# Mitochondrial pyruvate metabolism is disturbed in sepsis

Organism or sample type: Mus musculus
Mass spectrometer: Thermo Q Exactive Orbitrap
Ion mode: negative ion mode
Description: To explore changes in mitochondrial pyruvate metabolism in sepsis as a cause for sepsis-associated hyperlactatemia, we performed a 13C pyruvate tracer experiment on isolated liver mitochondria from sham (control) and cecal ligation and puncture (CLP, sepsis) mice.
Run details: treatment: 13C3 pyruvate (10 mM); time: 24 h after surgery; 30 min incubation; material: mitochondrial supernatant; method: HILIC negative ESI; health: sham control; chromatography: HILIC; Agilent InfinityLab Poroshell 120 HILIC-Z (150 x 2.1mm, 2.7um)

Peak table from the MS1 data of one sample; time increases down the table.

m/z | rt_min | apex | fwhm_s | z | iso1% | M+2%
141.019 | 15.00 | 3.5e6 | 2 | - | - | -
112.085 | 15.02 | 7.7e5 | 40 | - | - | -
237.074 | 15.02 | 5.0e5 | 26 | - | - | -
155.002 | 15.07 | 7.4e6 | 24 | - | - | -
205.035 | 15.07 | 1.8e6 | 23 | - | - | -
113.022 | 15.07 | 1.3e6 | 197 | - | - | -
250.108 | 15.10 | 5.1e5 | 41 | - | - | -
257.102 | 15.11 | 4.5e5 | 38 | - | - | -
177.040 | 15.14 | 1.3e6 | 40 | - | - | -
180.066 | 15.14 | 4.8e5 | 58 | - | - | -
227.090 | 15.14 | 4.2e5 | 33 | - | - | -
185.009 | 15.16 | 8.6e5 | 25 | - | - | -
167.035 | 15.16 | 4.8e5 | 34 | - | - | -
144.045 | 15.18 | 3.3e5 | 70 | - | - | -
159.066 | 15.23 | 2.2e6 | 63 | - | - | -
228.123 | 15.25 | 2.7e6 | 35 | - | - | -
240.160 | 15.25 | 8.4e5 | 62 | - | - | -
140.035 | 15.25 | 6.8e5 | 35 | - | - | -
272.113 | 15.26 | 1.6e6 | 35 | 1 | 15 | -
300.180 | 15.29 | 1.2e6 | 65 | - | - | -
286.238 | 15.29 | 6.5e5 | 61 | 1 | 21 | -
302.159 | 15.33 | 6.7e5 | 74 | - | - | -
186.113 | 15.34 | 1.8e6 | 103 | - | - | -
147.030 | 15.34 | 1.5e6 | 3 | - | - | -
200.092 | 15.35 | 3.3e6 | 44 | - | - | -
208.134 | 15.35 | 2.9e6 | 107 | - | - | -
165.019 | 15.35 | 5.1e5 | 27 | - | - | -
156.103 | 15.36 | 5.2e6 | 209 | - | - | -
284.149 | 15.36 | 3.3e5 | 74 | - | - | -
87.046 | 15.36 | 6.6e5 | 3 | - | - | -
115.919 | 15.37 | 7.7e5 | 2 | - | - | -
141.015 | 15.37 | 5.2e5 | 5 | - | - | -
147.030 | 15.38 | 1.3e6 | 32 | - | - | -
201.096 | 15.38 | 3.4e5 | 35 | - | - | -
155.002 | 15.39 | 6.5e6 | 98 | - | - | -
191.056 | 15.39 | 7.5e5 | 697 | - | - | -
136.077 | 15.39 | 6.7e5 | 185 | - | - | -
244.155 | 15.40 | 6.5e5 | 211 | - | - | -
130.944 | 15.46 | 1.1e7 | 4 | - | - | -
125.061 | 15.51 | 3.1e6 | 36 | - | - | -
